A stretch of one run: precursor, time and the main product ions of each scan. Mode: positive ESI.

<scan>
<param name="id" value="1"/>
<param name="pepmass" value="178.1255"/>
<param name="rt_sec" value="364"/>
<mass>87.0431 91.0538 119.0463 121.0676 135.1175 136.8876 138.9839 178.1238</mass>
<RelativeIntensity>83 85 88 107 96 39 61 999</RelativeIntensity>
</scan>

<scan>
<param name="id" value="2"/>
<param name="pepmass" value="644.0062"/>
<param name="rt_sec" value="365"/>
<mass>165.0367 172.9462 203.1207 262.1329 274.9524 294.9117 361.1989 408.8956 424.7011 438.8004 443.8470 470.1908 518.0185 545.0033 583.9524 602.0100 605.3798 635.3574 641.0001 642.5011 644.0105</mass>
<RelativeIntensity>105 99 75 107 70 58 102 52 46 52 64 64 52 70 75 75 55 73 61 49 999</RelativeIntensity>
</scan>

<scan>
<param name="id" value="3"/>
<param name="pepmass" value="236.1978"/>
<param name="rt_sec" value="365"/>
<mass>99.0791 133.1010 150.1280 161.9205 162.0938 207.1222 218.1901</mass>
<RelativeIntensity>896 896 586 655 586 861 999</RelativeIntensity>
</scan>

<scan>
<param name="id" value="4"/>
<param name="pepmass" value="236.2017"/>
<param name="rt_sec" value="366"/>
<mass>106.0731 111.1028 131.0850 133.1041 141.0253 143.0042 149.1332 150.1234 151.1107 188.9633 201.1522 224.9585 231.9321 236.2021</mass>
<RelativeIntensity>73 71 137 78 51 66 59 100 54 66 66 98 76 999</RelativeIntensity>
</scan>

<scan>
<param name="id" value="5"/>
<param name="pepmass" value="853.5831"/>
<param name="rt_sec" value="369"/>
<mass>210.9015 216.0900 245.0777 274.0626 291.2274 321.1445 377.9755 437.1948 480.9966 525.2373 552.8345 587.1105 613.9491 627.3152 644.0265 689.2156 761.9878 767.1132 806.9658 808.0237 814.9913 832.5130 849.6409 850.0750 850.6298 853.5912</mass>
<RelativeIntensity>40 50 78 38 40 45 71 50 47 50 45 45 76 52 45 76 59 40 43 102 45 45 59 71 38 999</RelativeIntensity>
</scan>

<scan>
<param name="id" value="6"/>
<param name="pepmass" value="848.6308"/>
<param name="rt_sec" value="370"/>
<mass>99.0802 117.0904 133.0935 175.1168 221.0569 237.1454 252.9977 291.2110 318.9576 331.1188 380.8336 407.2902 492.2016 512.2409 542.7311 584.8461 660.3402 742.0041 785.0475 787.3232 805.3982 807.0234 807.9944 832.3766 833.7092 835.5680 848.6222</mass>
<RelativeIntensity>291 819 458 361 416 486 402 430 250 291 569 278 458 361 222 291 472 375 264 250 291 250 500 389 278 250 999</RelativeIntensity>
</scan>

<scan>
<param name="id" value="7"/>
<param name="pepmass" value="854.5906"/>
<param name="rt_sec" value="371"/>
<mass>154.9872 183.1564 184.1078 203.1458 209.9924 247.0057 303.9352 392.1254 421.2405 564.8756 565.0044 605.0504 634.8331 645.9340 675.9617 731.0859 747.7034 794.9062 813.0951 816.9276 839.1770 850.6216 851.5169 852.0040 852.5798 854.5842</mass>
<RelativeIntensity>157 274 219 144 164 157 164 185 185 116 151 130 178 144 212 171 116 151 130 151 123 267 274 116 171 999</RelativeIntensity>
</scan>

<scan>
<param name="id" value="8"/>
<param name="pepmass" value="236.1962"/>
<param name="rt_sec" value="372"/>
<mass>115.0549 133.1013 147.1158 218.1594 233.0656 236.1998</mass>
<RelativeIntensity>85 158 161 59 59 999</RelativeIntensity>
</scan>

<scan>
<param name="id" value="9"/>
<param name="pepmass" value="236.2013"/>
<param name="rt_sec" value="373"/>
<mass>133.1046 133.9588 134.1061 148.0848 150.1273 159.1183 191.1805 210.9721 236.1995</mass>
<RelativeIntensity>176 66 57 74 53 62 72 81 999</RelativeIntensity>
</scan>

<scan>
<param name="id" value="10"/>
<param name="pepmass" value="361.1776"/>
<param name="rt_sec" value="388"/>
<mass>85.1033 137.1344 155.1390 178.9886 179.1386 225.1853 245.0805 275.1854 285.0688 287.0398 297.2567 307.7236 320.8999 324.2047 335.8477 344.9451 345.0170 358.1983 359.3392 361.1795</mass>
<RelativeIntensity>63 63 37 40 28 32 50 27 43 55 67 65 52 38 32 28 52 43 42 999</RelativeIntensity>
</scan>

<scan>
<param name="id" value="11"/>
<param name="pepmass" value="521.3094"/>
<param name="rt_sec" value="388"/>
<mass>82.9422 98.9813 184.0736 215.0022 221.1365 228.1481 228.2627 240.1752 275.1101 278.9822 321.1454 332.1443 364.1093 395.2020 436.2006 456.9309 459.2513 460.8187 461.3662 463.3010 464.1930 499.0375 521.3135</mass>
<RelativeIntensity>96 66 238 58 51 40 40 61 61 61 78 73 43 68 46 40 94 78 48 131 73 58 999</RelativeIntensity>
</scan>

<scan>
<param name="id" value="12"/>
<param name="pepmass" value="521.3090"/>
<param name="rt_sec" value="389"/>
<mass>104.1015 169.0235 256.8807 266.9980 267.3218 339.1068 373.1768 443.2190 443.2698 444.3369 459.0247 461.1291 474.8960 478.9775 503.3227 510.3000 519.3496 521.3125</mass>
<RelativeIntensity>72 54 84 87 69 81 69 99 78 54 105 84 72 48 66 57 54 999</RelativeIntensity>
</scan>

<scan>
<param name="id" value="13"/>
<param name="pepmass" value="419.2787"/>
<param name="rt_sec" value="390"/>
<mass>80.9418 93.0570 176.9169 213.1211 221.1209 237.1866 241.0493 284.0669 302.0116 302.9416 308.1090 315.1527 330.8210 339.2208 357.2372 361.2240 363.1705 381.1675 393.1981 417.2262 417.2614 419.2745</mass>
<RelativeIntensity>70 52 43 75 48 61 47 48 30 34 38 54 47 45 45 41 54 41 32 43 29 999</RelativeIntensity>
</scan>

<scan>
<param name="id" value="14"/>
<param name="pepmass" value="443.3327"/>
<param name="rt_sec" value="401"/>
<mass>145.0867 248.8089 257.1056 267.1339 361.2268 384.9349 385.3484 443.3369</mass>
<RelativeIntensity>76 73 60 63 54 95 63 999</RelativeIntensity>
</scan>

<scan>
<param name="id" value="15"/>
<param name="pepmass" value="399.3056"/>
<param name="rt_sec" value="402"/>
<mass>129.0690 141.1225 171.0281 177.0069 199.0815 202.1681 227.0244 281.2250 283.1759 305.9876 313.1191 315.2850 343.2233 357.2186 358.8109 375.7686 379.3314 397.1487 397.3033 399.3100</mass>
<RelativeIntensity>49 41 44 32 51 54 32 90 36 40 51 30 59 29 57 36 46 46 81 999</RelativeIntensity>
</scan>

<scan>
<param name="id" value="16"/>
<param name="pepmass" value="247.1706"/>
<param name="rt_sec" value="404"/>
<mass>91.9938 100.9764 116.0700 124.0856 125.0909 134.0339 136.9732 138.0542 148.0824 165.1079 189.0128 191.0318 206.1488 212.1424 219.0709 245.2962</mass>
<RelativeIntensity>50 73 63 999 95 80 71 45 52 181 67 60 67 63 47 43</RelativeIntensity>
</scan>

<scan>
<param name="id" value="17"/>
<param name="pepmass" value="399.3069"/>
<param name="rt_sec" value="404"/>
<mass>113.9648 133.9736 176.0608 247.9367 263.1373 290.9151 299.1659 302.7989 317.6969 323.2488 324.9191 339.0075 339.2216 347.0020 357.1860 357.2175 366.9912 374.0464 381.0045 395.9311 399.3105</mass>
<RelativeIntensity>77 130 54 42 36 52 38 36 63 65 46 33 61 84 36 33 48 81 52 31 999</RelativeIntensity>
</scan>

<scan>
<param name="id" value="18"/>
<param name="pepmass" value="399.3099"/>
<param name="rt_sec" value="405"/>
<mass>80.9492 95.0861 133.9697 143.1080 173.9833 207.9152 273.9977 274.1908 287.9453 290.9244 292.6904 327.9560 345.9857 379.2961 397.2848 399.3110</mass>
<RelativeIntensity>58 80 103 74 69 65 49 123 56 47 67 56 83 74 107 999</RelativeIntensity>
</scan>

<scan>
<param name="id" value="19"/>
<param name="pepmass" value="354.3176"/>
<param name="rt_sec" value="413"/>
<mass>75.0235 83.0200 99.0608 128.0598 131.0887 145.0963 153.0925 158.9598 241.1952 295.2855 296.3654 298.0864 316.0523 329.0050 331.3028 332.3089 340.1216 349.3109 352.3644 354.3136</mass>
<RelativeIntensity>349 151 254 214 555 159 254 151 159 151 143 143 143 127 999 357 198 174 182 452</RelativeIntensity>
</scan>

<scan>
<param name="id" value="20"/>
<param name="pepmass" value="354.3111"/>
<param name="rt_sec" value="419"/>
<mass>75.0253 78.9995 86.0511 95.0148 97.0465 100.0759 107.9682 113.0255 117.0704 121.0628 143.0870 145.1012 148.0909 172.0882 237.1840 247.0783 261.2242 263.2086 275.1797 313.2952 320.0641 331.3026 332.3078 335.2714 337.1837 338.3126 349.3088 349.9440</mass>
<RelativeIntensity>373 298 388 879 388 328 403 790 418 507 373 462 418 373 388 477 403 358 313 999 403 865 671 358 358 388 298 507</RelativeIntensity>
</scan>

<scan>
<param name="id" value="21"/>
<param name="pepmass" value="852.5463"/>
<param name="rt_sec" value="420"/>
<mass>142.9498 147.1057 162.1109 175.1514 203.1284 237.0511 267.0216 385.8266 393.7904 416.2208 446.1140 559.1316 565.2949 585.3895 590.2444 603.9749 725.8173 735.4948 753.4502 761.4719 805.5441 806.5176 808.0171 842.8458 848.5493 849.1763 849.6064 852.5341</mass>
<RelativeIntensity>170 148 104 176 170 110 192 137 154 132 126 154 126 121 121 143 148 154 104 99 297 126 154 121 258 99 137 999</RelativeIntensity>
</scan>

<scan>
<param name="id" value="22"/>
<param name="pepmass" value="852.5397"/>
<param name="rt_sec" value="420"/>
<mass>143.0843 155.0568 183.0616 218.0242 231.1119 241.0855 283.1514 283.2691 299.2457 313.2760 349.2001 445.2157 474.0078 477.5247 661.4979 701.5410 735.1581 763.5090 805.4367 805.5221 806.5291 807.5280 807.9935 828.1797 835.7479 848.5838 850.0726 852.5365</mass>
<RelativeIntensity>154 129 111 129 129 160 117 142 148 111 129 154 142 210 154 191 148 179 160 339 148 142 123 173 154 216 185 999</RelativeIntensity>
</scan>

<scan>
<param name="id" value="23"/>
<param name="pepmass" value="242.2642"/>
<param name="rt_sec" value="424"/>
<mass>85.1016 120.0826 141.0267 183.0710 207.1477 220.2061 240.2572</mass>
<RelativeIntensity>999 208 247 237 218 287 158</RelativeIntensity>
</scan>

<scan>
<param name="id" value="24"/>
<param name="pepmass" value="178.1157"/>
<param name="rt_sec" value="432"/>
<mass>92.0590 119.0488 160.1213 172.9498</mass>
<RelativeIntensity>480 999 221 211</RelativeIntensity>
</scan>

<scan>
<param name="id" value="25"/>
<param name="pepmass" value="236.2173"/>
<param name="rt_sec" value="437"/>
<mass>81.0673 97.0287 114.0942 119.0886 120.0929 121.1008 133.1029 138.1326 143.0698 147.1117 148.1169 150.1239 159.1178 184.9316 219.1733</mass>
<RelativeIntensity>490 529 725 470 686 411 999 764 627 470 862 314 451 392 803</RelativeIntensity>
</scan>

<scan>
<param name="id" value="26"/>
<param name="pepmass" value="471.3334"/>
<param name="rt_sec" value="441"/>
<mass>136.0682 165.9842 202.8941 222.8720 289.0888 306.3791 320.8111 325.2036 407.0051 422.9391 471.3292</mass>
<RelativeIntensity>75 121 72 108 99 75 58 91 58 44 999</RelativeIntensity>
</scan>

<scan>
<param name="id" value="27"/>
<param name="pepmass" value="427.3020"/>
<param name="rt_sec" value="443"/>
<mass>102.1011 117.0999 169.0993 207.0672 283.1759 290.1645 291.0321 336.3357 346.8393 382.1632 403.9396 425.2147 425.2938 425.3172 427.3027</mass>
<RelativeIntensity>92 110 63 78 66 56 47 42 40 75 40 49 94 113 999</RelativeIntensity>
</scan>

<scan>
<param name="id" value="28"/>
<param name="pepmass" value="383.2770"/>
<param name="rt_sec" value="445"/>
<mass>131.0335 163.0920 194.1018 266.8888 295.0410 303.1731 326.8693 338.3284 339.3731 360.1802 363.3236 364.3198 380.3254 381.2834 381.3436 383.2745</mass>
<RelativeIntensity>43 52 83 41 45 52 45 31 64 31 49 35 52 68 72 999</RelativeIntensity>
</scan>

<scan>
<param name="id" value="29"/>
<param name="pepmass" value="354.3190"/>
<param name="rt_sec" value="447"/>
<mass>75.0262 78.0032 79.0213 83.0879 93.0385 95.0153 101.0409 113.0226 113.1328 121.0679 145.1089 147.0821 149.1026 158.9628 195.2199 214.0677 225.7577 253.1030 255.2180 257.2325 297.9500 313.2999 329.1501 331.3063 332.3002 336.3339 349.3181 354.3161</mass>
<RelativeIntensity>82 99 61 91 130 76 50 67 45 74 74 169 50 50 52 58 93 74 108 56 54 128 69 999 132 52 54 581</RelativeIntensity>
</scan>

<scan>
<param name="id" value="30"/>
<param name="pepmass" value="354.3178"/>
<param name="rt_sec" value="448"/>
<mass>78.0049 79.0021 83.0853 95.0150 101.0429 107.0542 117.0746 131.0902 139.0894 157.1107 167.1427 242.9981 251.2630 254.2796 313.2956 314.2553 314.2965 331.1995 331.3036 332.3065 333.3064 334.0616 336.3050 349.3143 350.2609 354.3147</mass>
<RelativeIntensity>76 97 49 74 74 70 70 54 72 67 47 49 58 63 135 47 47 49 999 144 45 92 110 189 47 460</RelativeIntensity>
</scan>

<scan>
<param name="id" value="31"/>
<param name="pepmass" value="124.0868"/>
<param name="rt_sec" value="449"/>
<mass>124.0871</mass>
<RelativeIntensity>999</RelativeIntensity>
</scan>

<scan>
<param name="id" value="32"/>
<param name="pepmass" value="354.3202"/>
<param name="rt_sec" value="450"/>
<mass>76.8758 93.0387 95.0154 115.0914 120.0881 132.0739 147.0821 148.0869 159.1228 167.1807 209.1220 230.1431 237.2067 253.2988 257.0779 260.8332 285.2646 293.1824 306.0931 313.3034 314.2979 314.8751 315.2971 316.1801 331.3054 332.3077 349.3128 350.9742</mass>
<RelativeIntensity>56 50 60 50 52 44 134 72 86 74 50 72 48 44 60 50 44 50 66 138 56 74 94 54 999 267 56 54</RelativeIntensity>
</scan>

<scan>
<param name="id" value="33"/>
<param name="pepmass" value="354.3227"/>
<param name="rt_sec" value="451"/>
<mass>75.0243 79.0223 89.0727 91.0552 95.0165 97.0316 101.0417 114.0810 117.0670 129.1084 131.0861 149.1001 150.0579 256.2956 289.2486 289.2904 290.8881 311.3001 312.9927 313.2951 314.2961 325.3413 329.0515 331.3027 332.3050 349.3142 349.8092 351.3268</mass>
<RelativeIntensity>135 79 59 64 162 66 66 69 76 79 91 74 64 79 81 66 66 61 71 221 160 71 61 999 204 110 66 113</RelativeIntensity>
</scan>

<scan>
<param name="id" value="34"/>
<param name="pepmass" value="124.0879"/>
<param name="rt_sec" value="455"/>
<mass>107.0602 117.9558 124.0868</mass>
<RelativeIntensity>67 63 999</RelativeIntensity>
</scan>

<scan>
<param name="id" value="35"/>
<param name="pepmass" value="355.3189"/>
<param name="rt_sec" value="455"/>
<mass>75.0253 81.0719 85.0978 95.0177 99.0634 107.0895 117.0710 121.0704 132.0868 139.1440 147.0749 148.0934 149.0902 167.1784 175.1523 177.0530 269.8984 295.1526 313.2889 327.0247 331.3055 332.3095 333.3105 340.3849 350.3137 353.3011 353.3550 355.3192</mass>
<RelativeIntensity>153 87 87 112 122 81 147 94 100 94 144 103 100 115 115 103 103 81 278 94 999 184 190 112 140 209 100 181</RelativeIntensity>
</scan>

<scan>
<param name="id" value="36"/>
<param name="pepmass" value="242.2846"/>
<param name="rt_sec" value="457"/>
<mass>85.0989 128.9546 151.1381 184.8911 203.8734 225.0979 233.9062 242.2861</mass>
<RelativeIntensity>39 45 44 36 41 45 30 999</RelativeIntensity>
</scan>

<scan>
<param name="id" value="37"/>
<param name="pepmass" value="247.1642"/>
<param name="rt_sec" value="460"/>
<mass>107.9587 124.0866 125.0891 148.0902 159.0826 160.1221 165.1152 189.1160 206.1446 211.1310 221.1519 232.0511 244.9479 247.1660</mass>
<RelativeIntensity>38 999 99 129 56 52 135 59 63 63 39 32 61 169</RelativeIntensity>
</scan>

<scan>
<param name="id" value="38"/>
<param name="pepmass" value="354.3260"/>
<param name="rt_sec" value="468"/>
<mass>75.0270 79.0143 90.9783 99.0616 101.0408 107.0530 111.1003 117.0739 118.0692 145.0825 147.0829 150.1013 155.1245 159.1121 267.1430 267.2465 306.8482 311.3060 313.2870 314.2936 331.2377 331.3049 332.2973 333.3072 335.2516 335.2909 346.9265 349.3140</mass>
<RelativeIntensity>88 72 48 157 74 58 64 69 56 53 48 128 77 96 66 88 80 90 242 64 50 999 77 58 45 56 66 151</RelativeIntensity>
</scan>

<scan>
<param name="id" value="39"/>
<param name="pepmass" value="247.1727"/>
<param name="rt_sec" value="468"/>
<mass>80.9480 124.0868 125.0927 148.0875 164.9920 165.1147 182.0332 190.1324 221.1467 237.9500 247.1711</mass>
<RelativeIntensity>48 999 57 69 74 72 81 45 127 69 160</RelativeIntensity>
</scan>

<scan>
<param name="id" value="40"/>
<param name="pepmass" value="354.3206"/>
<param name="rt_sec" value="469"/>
<mass>77.0021 85.0998 99.0605 111.0485 111.0631 111.1141 117.0707 121.0276 131.0916 132.0899 139.0736 140.1593 147.0834 148.0790 149.0998 207.1424 220.1800 222.7514 253.2421 272.8794 295.1279 295.2824 313.2966 331.2561 331.3025 332.3091 349.3090 350.3125</mass>
<RelativeIntensity>80 87 70 131 127 121 275 74 362 168 114 104 184 90 124 94 80 70 101 80 101 141 191 74 999 305 131 77</RelativeIntensity>
</scan>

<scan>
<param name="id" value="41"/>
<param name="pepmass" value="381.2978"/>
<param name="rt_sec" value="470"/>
<mass>133.0845 145.0458 171.1380 232.2018 321.3199 338.3321 347.2832 365.3011 367.2762 372.2926 379.1629 379.2497 379.2794 381.2931</mass>
<RelativeIntensity>102 51 72 120 90 69 63 81 75 72 191 135 60 999</RelativeIntensity>
</scan>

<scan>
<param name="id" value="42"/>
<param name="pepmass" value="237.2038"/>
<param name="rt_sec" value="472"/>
<mass>119.0836 121.1007 125.0563 147.1165 149.1268 150.1252 194.8664 219.1784 222.0953</mass>
<RelativeIntensity>589 948 538 743 768 666 999 615 589</RelativeIntensity>
</scan>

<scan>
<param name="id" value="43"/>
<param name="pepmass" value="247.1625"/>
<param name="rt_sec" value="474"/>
<mass>84.0624 107.9664 124.0860 137.0930 148.0901 162.9070 165.1136 190.1184 200.1516 247.1662</mass>
<RelativeIntensity>66 41 999 43 83 33 174 38 64 257</RelativeIntensity>
</scan>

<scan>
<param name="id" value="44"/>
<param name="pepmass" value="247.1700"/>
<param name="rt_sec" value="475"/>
<mass>80.9503 107.9656 117.0716 124.0864 125.0871 148.0647 148.0887 165.1137 189.1145 230.1144 233.1592</mass>
<RelativeIntensity>69 34 55 999 55 22 107 24 36 38 32</RelativeIntensity>
</scan>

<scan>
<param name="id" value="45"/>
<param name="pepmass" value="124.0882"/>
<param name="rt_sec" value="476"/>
<mass>113.9635 124.0862</mass>
<RelativeIntensity>49 999</RelativeIntensity>
</scan>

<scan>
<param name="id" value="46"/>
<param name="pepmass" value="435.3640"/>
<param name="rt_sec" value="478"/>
<mass>98.9832 164.1172 177.1660 194.9999 198.0075 198.9881 214.2437 216.9969 233.0074 236.8675 237.0738 246.1186 253.0351 267.1678 279.1210 280.0782 283.0647 297.2163 315.9414 333.7379 337.2084 377.2262 403.2087 419.3740 433.2982</mass>
<RelativeIntensity>999 49 59 42 42 46 44 32 129 51 53 49 44 89 46 68 51 47 59 36 36 40 57 32 279</RelativeIntensity>
</scan>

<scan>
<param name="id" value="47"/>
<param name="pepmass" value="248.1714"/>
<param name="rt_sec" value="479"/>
<mass>98.9835 124.0617 124.0872 125.0915 135.0816 148.0885 165.1130 180.1031 189.1167 206.1398 212.1459 231.1395 248.1752</mass>
<RelativeIntensity>52 54 999 133 55 88 55 50 36 121 55 43 59</RelativeIntensity>
</scan>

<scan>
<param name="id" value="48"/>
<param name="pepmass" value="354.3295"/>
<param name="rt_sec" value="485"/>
<mass>75.0254 93.0369 95.0221 101.0423 102.0401 117.0726 131.0889 142.1625 145.0935 157.1077 194.0862 195.1768 215.1826 230.1405 246.2362 293.1760 295.2817 308.8943 313.2943 319.2936 331.3039 332.3029 333.2920 333.7507 334.0813 338.3450 349.2933</mass>
<RelativeIntensity>127 72 57 38 38 45 187 74 49 47 95 72 45 38 47 51 98 34 178 64 999 221 49 74 36 40 47</RelativeIntensity>
</scan>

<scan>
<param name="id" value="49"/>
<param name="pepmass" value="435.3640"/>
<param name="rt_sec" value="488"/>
<mass>98.9829 116.9712 135.0819 151.0284 162.9584 183.1592 184.1100 209.8915 221.1651 229.0048 267.1752 277.1889 278.8675 409.2528 422.4983 433.3011</mass>
<RelativeIntensity>999 98 98 85 60 101 91 76 66 132 69 85 57 60 50 300</RelativeIntensity>
</scan>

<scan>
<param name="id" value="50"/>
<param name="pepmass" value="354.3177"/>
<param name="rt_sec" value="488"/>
<mass>75.0248 76.0235 77.0057 79.0200 97.0635 113.0330 115.0564 131.0833 135.0827 145.1046 147.0842 149.0979 153.1633 184.0294 219.1189 230.1425 231.2030 283.2572 295.2787 303.2802 309.9033 313.2923 314.2940 331.3007 332.3038 333.3021 349.3155 354.3162</mass>
<RelativeIntensity>113 59 117 78 68 76 64 53 55 60 181 66 60 53 62 68 59 64 111 59 55 222 53 999 201 92 220 423</RelativeIntensity>
</scan>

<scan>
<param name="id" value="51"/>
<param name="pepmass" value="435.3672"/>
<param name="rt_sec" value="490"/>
<mass>98.9837 99.1150 116.9933 124.1130 139.1144 155.9850 184.8948 194.9976 196.8608 196.9970 210.9889 212.0022 213.0120 217.1939 230.0025 247.0064 248.0236 261.1429 297.0632 297.1998 391.2958 433.0953 433.2580 433.2916</mass>
<RelativeIntensity>999 71 88 74 90 74 57 68 77 88 77 82 126 68 66 71 44 104 55 66 82 49 82 252</RelativeIntensity>
</scan>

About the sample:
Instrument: maXis
Study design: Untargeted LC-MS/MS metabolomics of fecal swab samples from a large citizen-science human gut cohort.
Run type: blank
Title: AmericanGut3K dataset
Keywords: Fecal
